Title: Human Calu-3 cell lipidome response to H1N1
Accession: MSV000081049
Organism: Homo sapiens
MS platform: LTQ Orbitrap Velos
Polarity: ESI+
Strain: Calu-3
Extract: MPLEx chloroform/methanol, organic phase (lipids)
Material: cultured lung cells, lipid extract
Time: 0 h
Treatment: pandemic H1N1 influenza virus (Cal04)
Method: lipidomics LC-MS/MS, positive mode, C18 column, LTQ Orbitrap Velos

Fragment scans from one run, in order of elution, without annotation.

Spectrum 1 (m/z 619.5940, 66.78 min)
135.087 3
149.114 6
151.093 4
165.133 6
177.131 4
183.163 3
191.103 6
205.172 6
225.130 7
233.164 3
247.240 6
275.318 3
279.269 3
281.300 10
289.256 5
297.252 7
321.250 4
345.310 54
363.326 100
379.384 6
391.465 5
499.715 3

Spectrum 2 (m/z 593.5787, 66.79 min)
95.084 67
97.100 35
99.116 9
109.100 52
111.115 18
113.131 4
123.115 24
125.131 4
137.130 9
151.146 5
239.233 11
257.243 9
297.275 15
309.322 17
310.306 100
314.897 19
315.897 19
327.332 10
353.333 4
398.989 9
399.990 9
432.947 12

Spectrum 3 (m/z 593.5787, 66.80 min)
127.172 8
141.156 23
155.140 14
169.156 25
183.215 19
197.171 22
211.271 16
221.238 6
225.246 32
239.269 8
253.233 7
281.313 77
297.298 36
309.353 20
337.286 74
353.413 17
399.067 10
533.245 6
556.768 6
574.612 18
575.657 21
593.581 100

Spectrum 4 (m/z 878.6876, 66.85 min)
183.986 100
521.539 1
592.601 9
604.615 18
647.632 1
674.735 1
695.753 7
711.478 1
737.810 7
755.582 1
791.677 1
801.693 1
817.781 1
818.639 9
819.654 45
820.644 2
835.057 1
835.781 10
843.515 1
859.976 3
860.698 4
861.974 2

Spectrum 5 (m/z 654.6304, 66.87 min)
195.203 16
301.250 29
313.377 17
363.275 29
398.255 28
481.247 22
499.599 18
501.288 20
508.502 22
509.613 27
534.551 15
567.490 14
570.708 23
593.392 20
594.418 17
595.551 51
611.712 21
625.787 16
633.562 31
636.628 77
637.686 100
638.540 36

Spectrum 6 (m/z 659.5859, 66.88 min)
250.849 18
261.219 14
293.269 14
321.394 83
339.410 22
361.802 18
415.333 24
417.686 15
441.111 14
449.519 12
535.483 18
542.391 15
548.246 14
549.819 17
589.669 12
599.711 21
617.649 14
620.655 35
641.516 69
642.643 100
643.765 12
647.539 15

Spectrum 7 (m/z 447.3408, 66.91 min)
141.094 52
149.029 4
193.159 4
237.257 1
268.113 2
289.071 100
290.205 1
303.295 3
306.285 2
307.250 24
321.124 2
343.094 2
362.842 2
370.344 2
373.386 2
390.250 4
403.406 2
406.403 2
416.366 1
429.403 17
430.418 2
431.169 4

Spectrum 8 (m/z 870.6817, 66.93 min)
184.041 100
306.041 2
464.424 7
490.388 4
492.526 7
504.566 3
545.519 2
614.540 2
729.796 5
768.847 2
783.036 2
785.853 2
810.589 5
811.675 7
812.713 3
814.227 3
827.322 2
841.797 7
842.669 5
851.859 5
852.833 6
853.810 3

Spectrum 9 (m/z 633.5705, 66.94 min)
177.209 38
265.302 100
293.338 92
295.297 23
305.336 23
349.299 18
380.241 32
405.267 18
500.508 19
505.316 38
533.262 18
548.215 19
557.604 23
576.345 21
577.527 29
578.480 23
582.133 18
597.824 46
615.797 75
616.517 18
617.604 23
625.797 32

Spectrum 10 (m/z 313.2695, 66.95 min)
91.053 4
95.084 44
97.100 12
101.059 3
103.074 6
107.084 2
109.100 25
111.043 3
111.115 4
117.089 2
121.099 2
123.115 11
129.053 2
135.115 3
137.131 4
149.021 2
159.078 2
185.094 2
205.971 3
239.234 5
257.244 20
313.269 100

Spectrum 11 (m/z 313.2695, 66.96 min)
81.086 13
85.098 5
95.046 18
109.058 21
111.043 9
123.049 18
125.083 6
129.046 7
137.153 7
151.141 6
165.125 5
183.103 6
201.065 9
205.081 23
221.251 11
239.220 100
253.192 9
257.228 89
267.185 12
271.198 10
295.140 27
296.222 5

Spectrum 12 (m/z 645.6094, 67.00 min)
93.069 5
95.084 45
97.100 100
107.084 6
109.100 35
111.115 51
121.100 15
123.115 19
125.131 10
133.100 3
135.115 13
137.131 9
149.130 9
151.146 6
163.146 3
165.162 3
191.176 3
219.207 2
247.238 3
265.248 3
323.291 2
645.607 14

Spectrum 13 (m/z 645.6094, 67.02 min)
135.069 10
149.062 19
165.114 16
205.239 10
219.155 20
225.092 12
280.226 10
289.324 18
291.291 12
307.299 38
345.386 82
349.402 10
363.409 100
373.343 44
375.356 26
385.471 11
389.361 80
391.430 76
591.721 14
617.756 10
627.181 14
627.801 60

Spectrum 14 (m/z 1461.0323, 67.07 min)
566.782 13
601.766 14
693.266 26
855.112 34
857.615 17
860.619 15
868.640 21
871.871 28
881.391 20
884.559 17
885.812 26
897.058 15
963.008 15
1065.986 15
1103.322 13
1255.165 18
1288.906 18
1375.953 100
1396.535 25
1428.347 22
1429.181 25
1443.685 65

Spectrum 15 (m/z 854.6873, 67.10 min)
183.989 100
184.841 2
592.548 2
647.730 2
671.721 3
713.778 4
731.788 1
769.641 3
793.775 2
794.826 2
795.734 17
796.813 1
811.761 5
812.802 2
836.019 2
836.848 6
837.768 6

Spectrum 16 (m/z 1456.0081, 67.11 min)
577.589 21
579.481 25
603.527 21
604.616 27
833.796 16
849.593 22
850.723 26
851.532 41
852.623 49
853.578 30
857.657 13
877.742 36
878.653 100
879.624 91
880.655 31
920.912 15
1139.543 15
1141.362 14
1398.405 12
1411.270 23
1424.109 14
1438.341 13

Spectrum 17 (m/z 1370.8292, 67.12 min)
526.493 18
659.274 38
809.615 16
810.656 100
826.338 58
827.030 51
836.642 17
838.657 42
909.730 31
1073.047 69
1078.725 26
1239.144 28
1252.086 22
1257.619 16
1284.224 16
1285.171 29
1312.221 39
1342.014 31
1353.320 97
1354.206 72
1355.071 28
1362.076 18

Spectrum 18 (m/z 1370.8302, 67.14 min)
724.439 46
809.480 66
895.113 45
915.019 87
928.945 54
996.579 89
1032.495 55
1079.048 47
1101.128 81
1114.715 55
1116.282 58
1123.630 48
1186.929 57
1196.239 50
1251.482 40
1287.702 38
1305.241 39
1309.180 64
1311.311 91
1342.247 89
1352.704 100
1353.417 52

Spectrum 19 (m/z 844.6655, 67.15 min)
184.044 100
464.419 7
489.369 5
518.373 7
545.392 6
562.562 7
649.405 6
659.781 6
661.774 8
663.407 9
704.446 12
705.609 6
733.533 5
785.715 90
786.967 7
789.094 6
799.278 9
800.424 6
808.642 5
826.162 6
826.932 18
836.157 6

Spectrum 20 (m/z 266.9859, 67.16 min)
111.133 4
121.058 4
137.151 6
149.093 3
155.147 6
167.095 5
169.086 33
171.121 5
179.062 4
189.054 3
203.240 5
206.172 8
207.095 20
208.111 5
209.193 7
211.145 18
231.239 13
238.176 3
239.076 10
248.230 21
249.212 100
250.140 11

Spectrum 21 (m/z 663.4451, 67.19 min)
495.398 2
551.382 17
605.766 1
607.429 100
608.440 3
644.768 2
645.658 6

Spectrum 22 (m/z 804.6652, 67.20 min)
183.958 100
185.072 21
186.050 8
410.265 3
474.359 2
547.577 2
590.335 4
593.817 4
602.299 2
620.559 10
621.457 4
635.867 2
672.747 8
698.614 5
719.366 2
745.312 4
746.996 4
760.875 5
761.573 6
772.733 5
786.761 18
787.719 2

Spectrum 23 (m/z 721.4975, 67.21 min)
184.039 100
389.478 8
416.398 11
463.902 8
465.487 28
468.426 13
483.525 8
495.523 9
497.813 17
512.407 13
533.442 19
538.526 8
573.596 9
593.340 9
656.631 11
659.705 12
661.528 16
670.932 12
685.849 13
703.042 17
703.799 33
707.291 17

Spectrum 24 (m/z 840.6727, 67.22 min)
184.121 30
390.222 14
392.367 21
449.493 4
464.482 7
474.420 17
572.606 3
633.683 9
655.764 14
657.607 9
658.487 4
742.624 6
753.521 12
763.627 6
780.840 13
781.759 100
782.730 12
793.970 8
816.302 5
822.078 9
822.902 26
823.859 19

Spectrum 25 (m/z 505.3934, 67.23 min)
91.108 7
95.084 42
97.100 26
108.043 100
109.100 24
121.027 12
121.100 13
123.115 25
135.115 18
137.130 10
171.020 8
175.026 9
185.794 9
195.840 10
207.969 12
224.974 17
242.971 9
305.826 9
395.884 10
425.165 11
457.468 8
491.680 9

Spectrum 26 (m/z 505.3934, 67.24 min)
147.160 3
227.239 8
255.311 5
290.953 3
341.950 3
379.413 7
400.220 4
421.396 6
445.373 10
446.254 6
447.239 13
459.319 4
461.316 3
463.331 10
469.563 3
476.793 3
478.253 3
487.434 100
488.429 23
489.376 3
496.536 21
503.015 4

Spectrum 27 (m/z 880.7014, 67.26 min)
184.060 100
185.004 6
504.657 3
520.463 2
592.574 7
606.437 3
697.745 5
739.711 20
740.374 3
757.480 3
778.529 3
793.588 9
795.701 2
820.824 10
821.681 76
822.618 10
837.634 11
849.056 3
852.727 2
862.316 9
862.923 15
863.742 6

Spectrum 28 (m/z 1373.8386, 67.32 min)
403.145 38
683.851 43
784.125 30
836.628 37
894.976 27
1106.697 27
1114.882 32
1187.145 46
1211.648 39
1240.260 58
1286.890 58
1298.099 38
1299.548 30
1312.474 43
1315.167 60
1330.516 73
1337.239 41
1342.357 54
1345.493 27
1355.058 41
1356.078 100
1356.815 51

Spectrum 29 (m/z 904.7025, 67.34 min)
184.033 100
464.402 14
492.536 6
520.548 20
522.540 7
552.590 6
554.434 6
592.732 8
619.705 10
623.737 5
638.831 6
648.750 8
742.175 7
763.717 6
781.729 6
845.025 36
845.804 91
846.885 37
861.784 8
874.942 5
886.407 11
887.422 16

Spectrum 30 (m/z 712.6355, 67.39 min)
95.084 36
97.100 9
109.100 28
111.116 5
123.115 13
127.110 2
137.131 8
151.146 2
155.141 10
165.161 4
183.172 22
193.193 2
211.202 13
239.233 10
257.207 2
285.240 2
411.341 5
439.372 89
467.403 94
495.433 100
523.464 39
551.494 5

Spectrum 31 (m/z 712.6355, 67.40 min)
425.415 57
439.389 61
453.337 21
459.131 23
467.569 49
468.575 35
586.603 20
592.647 31
600.553 28
606.499 22
615.433 27
639.874 27
653.640 29
656.125 29
677.589 35
682.307 22
687.489 39
693.695 49
694.707 88
695.713 100
696.519 28
703.857 27

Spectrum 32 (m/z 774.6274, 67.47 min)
184.003 100
185.102 3
414.488 1
509.428 1
510.494 2
523.341 1
690.634 1
714.886 1
715.578 2
716.679 1
728.745 2
731.596 12
757.238 3

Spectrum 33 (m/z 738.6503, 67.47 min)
95.084 31
97.100 11
109.100 22
121.100 9
123.115 13
127.110 8
135.115 9
137.131 10
155.141 18
183.172 6
211.203 11
237.218 7
239.234 9
265.249 15
439.373 100
465.388 69
467.403 57
493.419 67
495.434 8
521.449 41
549.480 84
577.511 27

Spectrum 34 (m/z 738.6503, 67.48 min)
196.977 18
229.220 22
245.031 24
347.369 19
438.457 18
453.472 31
475.040 25
481.522 29
550.611 25
592.683 26
593.698 31
597.724 22
613.613 31
640.676 19
679.599 25
680.846 100
693.771 26
700.402 34
701.913 18
720.626 27
721.857 78
732.117 20

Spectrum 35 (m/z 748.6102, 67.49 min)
184.073 100
464.318 11
484.072 10
493.556 12
506.485 11
537.513 9
558.516 11
565.527 26
575.608 14
576.574 8
602.561 7
649.593 19
693.475 8
705.624 8
706.668 8
707.978 11
718.593 15
719.197 15
729.559 19
730.795 39
731.533 9
732.515 9

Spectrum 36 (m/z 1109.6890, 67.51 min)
388.082 9
389.947 7
451.116 12
657.666 6
659.772 6
661.614 10
662.825 7
771.688 28
799.794 7
829.956 11
833.833 13
938.484 21
979.763 7
1021.117 9
1036.506 14
1049.574 8
1051.719 23
1064.166 13
1065.770 7
1089.776 24
1091.365 38
1092.128 100

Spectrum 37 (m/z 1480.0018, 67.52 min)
93.069 4
95.084 15
97.100 7
107.084 3
109.100 10
111.115 3
121.100 10
123.115 5
135.115 8
149.131 4
163.147 2
176.990 10
184.070 2
195.000 7
200.931 2
247.238 3
256.955 19
265.249 9
274.965 100
339.285 2
595.230 2
603.526 29

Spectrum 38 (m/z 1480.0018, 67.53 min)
601.588 4
602.623 3
603.617 35
604.593 3
605.676 2
859.600 5
860.649 1
875.566 9
876.544 12
877.563 100
878.610 13
879.660 5

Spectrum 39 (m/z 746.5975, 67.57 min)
184.063 76
332.269 19
442.513 23
449.355 16
462.393 34
465.372 19
490.224 42
491.522 20
515.537 18
540.554 16
543.739 40
573.602 38
600.786 24
601.432 20
621.530 17
673.665 21
676.975 19
693.804 21
715.761 17
728.139 100
728.910 49
729.882 46

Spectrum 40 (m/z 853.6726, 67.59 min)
184.102 45
185.074 6
571.786 5
597.651 3
606.710 2
670.615 4
711.605 2
712.762 23
714.859 2
724.055 3
730.853 4
768.829 6
793.710 14
794.711 100
795.766 8
810.158 9
810.829 44
817.454 2
835.274 6
835.976 13
836.747 5
844.762 3

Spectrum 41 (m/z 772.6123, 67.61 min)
184.051 100
444.677 5
474.689 6
489.376 8
502.549 6
508.525 5
521.362 5
532.463 5
577.185 7
599.739 9
600.371 6
659.378 6
684.708 5
694.558 5
713.622 15
714.447 8
729.729 17
741.874 6
742.615 8
754.600 61
755.608 21
757.941 10

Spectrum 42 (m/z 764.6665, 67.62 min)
437.474 1
465.439 100
467.453 7
479.567 1
491.489 3
493.479 43
495.498 1
507.501 2
519.473 6
521.500 6
547.520 9
549.550 1
575.543 42
603.595 42
729.777 2
746.698 2
747.729 23
764.672 2

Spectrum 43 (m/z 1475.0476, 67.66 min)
485.348 18
578.548 23
626.708 21
853.432 64
854.417 40
855.409 16
871.556 65
872.562 80
873.433 49
874.904 40
875.641 41
879.614 18
881.534 100
882.688 39
899.602 92
900.550 49
989.637 15
1230.580 14
1267.601 16
1355.363 14
1414.016 18
1456.492 37

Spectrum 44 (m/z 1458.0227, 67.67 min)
443.352 13
579.880 15
698.352 12
738.780 13
835.608 17
852.734 31
853.598 15
868.654 15
877.725 18
878.706 25
897.665 16
967.138 13
1067.628 20
1242.189 15
1272.184 16
1362.528 12
1391.524 22
1398.273 54
1400.168 32
1439.384 35
1440.685 100
1441.428 11

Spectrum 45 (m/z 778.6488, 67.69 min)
184.058 46
185.119 7
346.998 8
392.461 7
464.651 7
522.249 8
543.213 7
551.698 11
565.628 8
575.441 9
638.628 9
644.407 9
654.705 100
664.476 8
668.222 9
692.680 10
698.339 16
718.453 6
720.520 10
751.685 13
753.160 17
760.595 13

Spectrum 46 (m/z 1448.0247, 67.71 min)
492.504 24
575.682 38
843.957 52
850.722 27
856.968 30
859.800 42
875.928 29
1048.752 27
1149.342 28
1235.240 19
1309.016 26
1332.322 54
1340.455 53
1346.409 25
1388.472 32
1389.249 47
1391.499 18
1405.575 38
1414.409 26
1430.592 100
1431.484 79
1432.205 91

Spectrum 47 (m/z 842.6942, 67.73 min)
184.009 100
391.310 3
413.304 3
462.397 5
464.539 11
493.467 3
523.550 9
559.311 3
641.668 3
657.612 3
659.569 4
701.665 6
718.661 7
719.312 3
754.998 3
781.461 4
782.634 7
783.623 15
795.947 3
824.076 13
824.946 18
825.826 6

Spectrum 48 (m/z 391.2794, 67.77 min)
113.073 30
148.950 72
166.979 13
195.148 2
203.147 1
251.178 1
261.184 15
274.184 1
278.317 2
279.119 100
289.328 1
317.249 2
331.135 3
333.130 2
345.202 2
348.150 2
349.124 3
355.401 3
361.241 2
373.300 23
374.313 2
381.021 2

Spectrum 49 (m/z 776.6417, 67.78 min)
183.960 100
184.963 6
362.143 2
367.200 3
378.431 1
478.569 1
511.475 2
538.441 6
540.569 2
591.426 3
628.729 1
632.667 2
639.491 2
642.506 1
678.746 2
702.677 2
718.083 2
732.478 1
733.555 7
735.128 2
758.955 5
759.705 3

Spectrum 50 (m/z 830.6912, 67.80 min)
184.008 100
185.039 19
489.370 5
490.388 3
547.274 3
560.089 4
574.609 10
579.398 4
619.388 3
647.772 3
687.523 4
689.787 23
694.414 3
729.539 2
743.172 5
770.368 6
771.647 15
773.922 4
785.731 3
812.562 26
813.592 11
821.125 8

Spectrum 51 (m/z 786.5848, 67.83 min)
184.005 100
340.414 3
364.123 3
497.260 3
503.703 3
504.478 2
505.535 2
522.454 3
523.357 3
534.749 3
662.623 3
674.864 3
700.902 3
726.543 6
727.562 17
751.806 2
756.736 2
758.990 3
767.974 7
768.886 16
769.796 7
770.593 3

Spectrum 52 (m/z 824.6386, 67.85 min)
97.100 1
124.998 2
146.980 33
184.071 100
185.074 4
186.075 1
619.593 26
641.575 15
765.566 50
824.638 6

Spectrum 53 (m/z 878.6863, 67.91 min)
184.018 89
255.198 4
283.275 17
311.353 11
520.514 5
551.570 3
592.534 4
596.095 3
603.618 3
604.597 13
631.737 8
673.620 5
679.335 4
695.726 7
737.614 3
818.729 20
819.730 100
820.598 3
835.803 5
859.829 4
860.671 5
861.685 5

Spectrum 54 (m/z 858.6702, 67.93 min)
184.039 32
573.707 2
574.596 2
575.691 2
576.720 2
594.572 2
601.815 2
627.665 2
673.703 1
717.752 100
719.440 1
756.550 1
771.304 1
798.819 1
799.920 2
800.812 1
815.171 2
815.927 1
840.091 5
840.809 7
841.787 3
849.370 2

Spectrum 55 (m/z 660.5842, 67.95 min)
257.302 18
321.360 18
393.392 24
456.837 17
468.488 26
477.400 19
515.065 24
561.983 31
588.633 53
589.439 41
596.848 20
602.634 21
605.634 59
624.731 27
633.982 26
638.679 42
642.125 38
642.818 100
645.894 28
654.069 79
655.065 20
657.370 17

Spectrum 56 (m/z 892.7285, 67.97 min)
93.069 3
95.084 4
105.069 2
107.084 3
109.100 3
121.100 4
123.115 2
124.998 3
133.099 2
135.115 3
146.980 14
147.115 2
184.071 100
261.217 3
283.259 6
297.275 3
311.290 2
595.463 4
597.478 11
687.619 5
709.600 11
833.591 2

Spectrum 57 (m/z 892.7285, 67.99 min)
184.004 5
283.316 2
311.336 2
367.403 1
564.703 2
593.621 3
595.586 12
597.599 14
599.839 2
601.590 1
634.995 2
679.599 3
709.768 15
807.686 2
833.617 100
834.823 7
835.864 1
849.614 1
850.862 2
857.892 4
874.720 6
875.779 47

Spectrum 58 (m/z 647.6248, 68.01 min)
93.069 2
95.084 26
97.100 100
107.084 2
109.100 21
111.115 58
121.099 5
123.115 11
125.131 13
135.115 5
137.131 6
139.146 3
149.130 2
151.146 3
165.161 2
239.234 8
257.244 3
297.275 6
373.377 4
391.388 4
441.286 2
647.623 18

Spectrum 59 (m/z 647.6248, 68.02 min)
135.097 2
149.111 3
165.127 2
177.119 3
179.148 2
191.154 2
219.230 5
221.244 2
233.215 4
239.200 2
261.252 3
275.280 3
289.252 3
297.354 5
303.256 3
309.293 2
317.269 3
321.364 2
373.418 48
391.376 100
441.432 2
591.431 4

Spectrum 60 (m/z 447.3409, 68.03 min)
141.102 66
149.033 5
278.253 2
289.070 100
289.688 2
307.181 27
320.722 2
323.332 2
335.128 2
355.191 3
371.695 2
383.179 3
385.305 2
387.444 3
388.258 2
389.171 7
404.707 3
415.326 3
419.309 3
424.001 5
429.478 19
430.398 6
